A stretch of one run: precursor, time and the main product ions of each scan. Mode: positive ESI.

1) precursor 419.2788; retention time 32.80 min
402.4359 4
401.2236 9
363.2823 3
361.0321 6
359.2181 9
350.9969 10
345.2653 5
337.0749 16
336.1333 6
301.1528 3
293.2670 3
289.2614 5
275.1345 4
268.9213 100
254.9126 67
186.9448 4
148.9586 7
127.1448 7

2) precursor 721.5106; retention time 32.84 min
703.6077 39
702.4739 31
677.3076 20
663.4102 60
661.4679 25
653.1689 33
639.3407 100
638.5670 35
630.2344 15
602.4084 15
601.7167 25
597.8154 18
595.6012 15
581.3882 65
579.2777 23
570.9890 18
397.3568 52
364.4182 18

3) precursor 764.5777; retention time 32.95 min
747.5962 19
746.6885 100
745.5733 31
733.4608 9
706.5561 9
705.6837 18
704.7037 9
704.0724 19
697.1241 14
696.4148 30
683.0953 20
682.2520 32
679.5309 14
663.6457 16
628.9977 11
611.6585 9
535.3140 9
465.2593 11

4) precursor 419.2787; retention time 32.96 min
400.6923 4
377.1870 3
373.3983 3
361.1165 7
359.3633 4
351.0804 12
336.8108 21
318.0298 3
293.2211 8
289.1064 2
279.2229 3
275.2255 7
269.0756 100
265.2847 3
261.2094 3
254.9773 79
148.9843 9
127.0959 7

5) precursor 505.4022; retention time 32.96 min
496.7751 17
488.4845 75
487.4393 92
478.3757 17
469.7381 21
459.4688 30
447.4059 65
446.1688 20
445.4026 25
437.1585 91
423.9477 20
423.1675 100
420.2922 22
393.3396 18
379.0688 18
364.2449 21
355.0830 16
341.1745 27

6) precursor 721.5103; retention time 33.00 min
704.5790 19
703.7979 42
665.6058 20
663.7273 48
661.2800 64
653.0800 55
647.8193 31
639.0508 100
636.2318 36
617.1878 18
595.4813 19
581.4850 53
557.1298 23
531.3102 19
464.3527 19
437.2609 18
397.2611 42
338.4088 21

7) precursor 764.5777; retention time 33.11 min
757.3832 12
747.4904 23
746.6491 100
745.7374 42
722.7198 11
720.7341 10
706.6047 11
705.5906 10
704.4652 44
696.2404 19
682.8335 31
682.0832 26
665.6235 13
663.6883 25
628.7636 10
614.4801 12
600.4811 10
547.6417 11

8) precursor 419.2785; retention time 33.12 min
402.4147 5
401.4867 7
361.2422 5
359.2746 5
351.1290 6
337.2810 15
303.2472 2
275.2606 2
269.7656 3
269.0001 100
268.0066 4
255.0560 63
187.0024 3
173.0374 2
149.0380 3
126.9823 3

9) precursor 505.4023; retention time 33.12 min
488.3094 65
487.3297 85
478.4146 16
459.3154 40
447.2021 67
446.0789 20
445.3896 37
444.7649 14
437.2561 26
436.2855 13
431.3107 17
424.0967 25
423.1213 100
420.1086 29
389.2234 14
375.3178 16
363.4123 16
361.3629 19

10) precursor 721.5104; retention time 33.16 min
703.7778 35
702.7559 52
663.7454 47
663.0914 44
661.9112 23
661.2017 36
653.1890 65
639.2489 100
603.5501 29
581.3698 45
556.2904 21
441.4650 23
437.3755 25
415.2172 34
397.3156 54
385.2243 22
373.2005 30
183.9651 26

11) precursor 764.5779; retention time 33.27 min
747.6312 17
746.5920 100
745.6046 38
706.3582 24
705.5013 12
704.6711 15
696.9198 16
696.0994 30
683.1069 13
682.3881 9
681.5560 11
679.0999 11
663.6652 22
628.0245 13
623.8871 12
619.1724 9
614.4943 13
600.8713 12

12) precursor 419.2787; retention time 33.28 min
402.6777 3
401.4514 16
376.9547 2
375.3839 3
361.2231 5
359.3088 6
351.0275 14
350.1537 3
337.3760 17
336.6858 9
293.0048 5
275.2634 6
268.9949 100
254.9576 58
187.0680 3
149.0382 9
137.1188 2
127.0870 6

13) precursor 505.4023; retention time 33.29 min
497.0513 33
488.2816 41
487.3506 91
469.4110 35
447.1408 34
445.2636 62
437.0677 31
431.2192 27
423.0687 100
420.0613 57
387.1687 27
378.7677 17
360.9903 18
355.0285 43
341.1659 31
329.2200 19
311.7296 20
253.0827 18

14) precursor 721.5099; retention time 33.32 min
703.6293 46
679.8303 18
675.0430 28
663.4337 100
661.3222 26
652.9165 74
639.4148 56
589.5357 25
581.5150 35
580.8503 18
577.6030 21
575.3205 27
571.2191 20
557.5720 29
484.2344 18
465.3757 23
438.0980 23
364.3011 21

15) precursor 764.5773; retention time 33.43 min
746.6622 100
745.8386 28
705.7019 15
704.5776 32
701.6743 8
696.2316 13
683.0964 15
682.1306 29
678.9771 18
676.6366 8
674.4671 8
663.5145 17
628.9533 11
623.9697 8
622.4699 12
615.1634 10
595.4822 8
547.2436 12

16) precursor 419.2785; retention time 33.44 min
401.3943 15
375.3705 4
361.2558 4
359.1587 7
351.6638 3
351.0420 13
349.7469 3
337.0809 30
301.2684 4
293.1963 10
279.2094 6
275.2589 11
269.0059 100
254.9613 82
245.2919 4
187.0482 3
166.9860 4
149.0681 6

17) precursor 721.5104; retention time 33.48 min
703.8163 50
663.4914 100
661.4949 37
653.2645 20
639.1339 76
637.1618 33
636.1843 62
597.6182 43
593.1643 22
581.1295 18
571.1503 18
557.2322 38
471.1402 24
451.4249 17
437.2143 17
431.4190 20
397.3894 19
183.9678 46

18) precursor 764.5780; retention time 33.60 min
746.5344 100
745.5419 28
723.3773 15
721.4224 8
706.3864 15
704.1241 16
683.1564 21
681.9644 24
679.1928 25
663.4472 13
646.8289 10
623.9671 12
614.7491 9
613.6359 7
600.4575 16
537.3845 8
507.2600 9
463.3688 7

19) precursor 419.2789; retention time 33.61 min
401.3582 10
383.2771 3
360.1869 2
359.2172 11
351.0027 5
337.1811 15
331.2247 5
303.2425 3
301.1814 5
293.1104 7
275.1275 9
268.9539 100
254.9138 83
247.2628 2
211.0893 2
187.0037 5
149.0211 8
85.0826 3

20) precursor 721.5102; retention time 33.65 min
703.7016 29
663.5657 34
660.7604 33
652.9765 20
639.3585 100
636.2258 12
623.5692 23
601.4031 12
597.6288 12
588.2593 11
581.2726 21
571.0009 31
557.2890 22
527.3135 15
437.1586 13
397.3306 38
365.4463 17
184.0439 19

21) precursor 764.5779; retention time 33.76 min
746.6259 100
745.6636 31
706.5801 28
704.4039 28
703.5311 16
696.5109 58
682.7805 19
682.0257 36
663.6360 28
662.5554 10
628.3372 19
623.5538 24
614.2039 17
607.4381 14
600.7720 15
571.1178 11
479.5302 9
369.9483 10

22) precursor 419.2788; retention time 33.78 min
401.4396 6
400.8129 3
375.3443 2
373.1092 2
361.2794 7
359.1709 7
351.1483 8
337.0297 27
307.3129 3
303.3385 2
301.2161 4
293.1331 8
275.0185 9
269.0045 100
261.2136 4
254.9497 75
187.0513 5
149.1182 7

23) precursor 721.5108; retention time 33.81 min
703.6113 77
702.8863 39
691.5001 42
676.6180 31
675.4267 34
663.4551 69
661.4648 68
653.2665 100
639.6241 65
638.8096 41
585.0411 43
581.2318 45
571.2910 26
517.8500 54
501.3732 27
463.3016 26
397.2759 36
365.0390 25

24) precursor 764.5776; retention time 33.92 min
746.6358 100
745.6523 21
728.5845 10
720.2681 8
706.6753 14
705.5027 10
703.8605 9
696.8702 22
682.3876 9
681.2136 9
663.5139 25
624.5748 11
623.3522 13
615.0707 12
493.5662 7
479.1313 16
427.1515 6
326.1511 9

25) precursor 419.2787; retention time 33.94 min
402.3855 3
401.4625 9
377.3144 2
361.2065 3
359.2137 6
351.1530 6
337.2306 14
336.3351 8
333.3000 2
307.1404 2
293.0434 5
275.1112 7
269.0292 100
268.2059 6
254.9346 56
148.9568 5
127.0970 6
85.1187 3

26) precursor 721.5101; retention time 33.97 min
703.5792 68
663.5334 27
653.1366 65
648.1531 18
639.3063 100
621.4495 18
601.5746 21
594.9991 18
571.3157 35
557.1393 20
489.4343 17
479.2534 21
443.2648 26
415.4128 22
397.2275 23
366.3406 18
365.3973 26
184.0701 20

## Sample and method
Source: Homo sapiens
Mass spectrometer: LTQ Orbitrap Velos
Strain: HEK293T
Material: cells
Time: 48 h
Title: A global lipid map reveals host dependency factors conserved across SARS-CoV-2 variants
